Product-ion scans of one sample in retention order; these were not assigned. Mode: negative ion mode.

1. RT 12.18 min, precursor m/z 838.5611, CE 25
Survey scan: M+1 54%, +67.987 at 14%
87.912	5
140.012	10
248.093	6
253.218	25
255.235	9
281.250	100
283.266	34
307.266	100
309.281	53
335.298	17
633.154	6
770.574	81
838.570	9

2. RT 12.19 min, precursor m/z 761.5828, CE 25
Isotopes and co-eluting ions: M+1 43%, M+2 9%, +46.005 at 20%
84.084	14
253.219	23
255.233	100
256.238	30
283.262	15
297.279	20
301.952	28
364.962	15
571.900	16
622.448	15

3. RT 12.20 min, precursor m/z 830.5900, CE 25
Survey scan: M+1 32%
168.043	7
279.233	7
281.250	100
293.249	11
307.265	5
321.281	16
743.559	4
770.601	37

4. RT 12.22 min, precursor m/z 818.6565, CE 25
78.958	5
168.043	14
255.234	9
281.250	56
282.253	53
283.256	19
309.281	8
310.285	7
493.352	4
757.610	5
758.620	100

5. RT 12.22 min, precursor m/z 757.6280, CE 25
78.958	9
168.043	25
281.250	100
282.253	72
309.281	11
310.285	9
492.348	5
493.352	7
757.620	81

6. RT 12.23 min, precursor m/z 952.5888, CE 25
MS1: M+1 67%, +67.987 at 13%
112.985	100
180.973	9

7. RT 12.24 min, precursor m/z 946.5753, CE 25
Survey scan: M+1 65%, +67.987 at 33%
87.003	4
118.966	7
146.961	34
174.956	100
440.424	4
511.754	4
766.357	4
843.977	5

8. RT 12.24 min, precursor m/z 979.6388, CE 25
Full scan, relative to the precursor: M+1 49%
109.863	8
112.985	100
185.867	7
301.863	7
406.363	6
504.817	8
783.633	9
975.672	9

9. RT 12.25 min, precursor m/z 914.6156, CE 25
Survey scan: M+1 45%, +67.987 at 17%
112.985	100
331.265	7
346.200	4
348.344	4
354.662	4
453.940	5
671.288	5
737.484	4
895.244	5

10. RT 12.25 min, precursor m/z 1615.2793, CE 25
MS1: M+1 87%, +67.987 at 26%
86.106	5
168.043	13
175.691	5
281.249	33
295.809	5
756.600	15
757.609	7
783.641	100
1083.078	5
1505.369	6
1567.883	7

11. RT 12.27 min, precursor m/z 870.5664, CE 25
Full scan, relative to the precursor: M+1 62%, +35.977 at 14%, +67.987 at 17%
78.958	8
96.959	5
168.043	17
283.244	26
327.234	65
492.348	19
802.576	41
809.662	6
810.661	100

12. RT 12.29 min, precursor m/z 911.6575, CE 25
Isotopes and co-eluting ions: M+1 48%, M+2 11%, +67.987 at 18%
112.985	100
283.266	6
301.899	6
305.248	7
359.297	10
360.301	8
416.972	4
783.640	10
851.646	17

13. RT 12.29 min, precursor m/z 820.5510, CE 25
255.234	24
256.237	21
257.240	6
269.250	4
281.249	15
282.253	17
283.257	9
303.233	19
305.250	100
309.280	18
310.285	22
311.289	8
337.314	9
446.306	4
464.318	11
752.563	26
759.620	6
760.618	56

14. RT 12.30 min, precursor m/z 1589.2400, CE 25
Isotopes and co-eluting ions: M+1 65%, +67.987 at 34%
102.255	7
255.235	8
281.249	100
281.282	8
282.254	19
492.347	10
756.588	35
757.615	71
795.564	7

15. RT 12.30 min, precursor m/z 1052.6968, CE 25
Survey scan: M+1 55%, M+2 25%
96.959	2
136.157	1
465.277	1
521.770	1
1052.697	100

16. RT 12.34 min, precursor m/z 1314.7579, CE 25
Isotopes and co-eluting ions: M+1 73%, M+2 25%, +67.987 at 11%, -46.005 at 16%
89.023	23
101.024	16
112.985	100
143.034	14
157.942	15
161.046	24
179.057	24
461.744	17
580.256	15
876.221	17
886.153	18
1132.775	37
1277.324	21

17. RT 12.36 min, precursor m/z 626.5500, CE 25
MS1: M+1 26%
77.300	100
121.024	94
176.471	100
198.516	95

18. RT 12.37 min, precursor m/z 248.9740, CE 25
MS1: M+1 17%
77.978	1
112.985	4
248.974	100

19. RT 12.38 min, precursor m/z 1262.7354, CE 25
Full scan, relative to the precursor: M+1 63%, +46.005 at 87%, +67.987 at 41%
89.024	27
140.986	18
143.035	20
160.143	16
179.056	26
599.600	20
1016.719	22
1132.783	43
1170.729	100

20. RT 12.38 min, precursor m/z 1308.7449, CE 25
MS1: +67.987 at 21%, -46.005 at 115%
284.168	44
301.954	81
336.381	41
433.240	55
553.085	44
633.654	43
851.858	48
965.560	56
1170.723	100

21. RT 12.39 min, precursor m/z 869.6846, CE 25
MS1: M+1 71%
78.958	6
168.043	23
303.234	24
304.237	16
335.296	17
336.300	13
809.654	100

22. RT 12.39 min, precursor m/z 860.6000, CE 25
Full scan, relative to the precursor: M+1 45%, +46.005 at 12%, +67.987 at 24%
112.985	100
255.232	4
281.250	8
301.956	9
304.893	4
324.003	4
329.249	6
439.206	4
800.628	7

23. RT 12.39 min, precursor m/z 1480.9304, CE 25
79.103	7
87.008	48
89.023	8
101.024	13
113.024	7
136.825	6
143.034	8
162.048	6
276.864	7
284.141	7
290.089	100
292.876	8
1327.604	7
1480.921	33

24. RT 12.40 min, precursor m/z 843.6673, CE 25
78.958	6
168.043	20
335.297	12
336.301	12
783.640	100

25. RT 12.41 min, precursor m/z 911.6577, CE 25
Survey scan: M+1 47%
112.985	100
359.298	7
783.642	11

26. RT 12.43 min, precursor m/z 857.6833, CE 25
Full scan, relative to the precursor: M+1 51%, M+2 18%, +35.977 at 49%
78.958	9
168.043	20
281.248	4
320.270	6
486.497	4
797.657	100

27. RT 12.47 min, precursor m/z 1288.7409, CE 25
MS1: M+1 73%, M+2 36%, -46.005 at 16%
83.062	13
89.023	25
112.985	100
161.044	19
269.769	17
419.900	17
646.511	18
688.943	19
1106.754	44
1210.524	18

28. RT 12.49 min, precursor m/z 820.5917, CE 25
281.249	100
282.253	97
283.256	37
301.219	16
305.249	11
309.281	6
310.285	6
311.291	5
339.328	7
495.368	8
496.370	5
759.612	6
760.617	83
820.589	6

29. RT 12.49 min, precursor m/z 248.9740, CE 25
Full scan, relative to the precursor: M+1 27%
112.985	13
127.932	1
157.966	1
248.974	100

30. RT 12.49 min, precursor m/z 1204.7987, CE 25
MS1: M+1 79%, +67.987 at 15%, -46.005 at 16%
89.024	41
96.959	60
101.024	45
106.931	25
119.034	34
143.035	37
161.046	77
179.057	100
213.949	43
213.971	40
221.066	21
263.078	29
515.911	28
834.686	28
853.910	23
1089.846	25
1158.794	54

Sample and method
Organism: Homo sapiens
Mass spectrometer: ABI Sciex 6600 TripleTOF
Preparation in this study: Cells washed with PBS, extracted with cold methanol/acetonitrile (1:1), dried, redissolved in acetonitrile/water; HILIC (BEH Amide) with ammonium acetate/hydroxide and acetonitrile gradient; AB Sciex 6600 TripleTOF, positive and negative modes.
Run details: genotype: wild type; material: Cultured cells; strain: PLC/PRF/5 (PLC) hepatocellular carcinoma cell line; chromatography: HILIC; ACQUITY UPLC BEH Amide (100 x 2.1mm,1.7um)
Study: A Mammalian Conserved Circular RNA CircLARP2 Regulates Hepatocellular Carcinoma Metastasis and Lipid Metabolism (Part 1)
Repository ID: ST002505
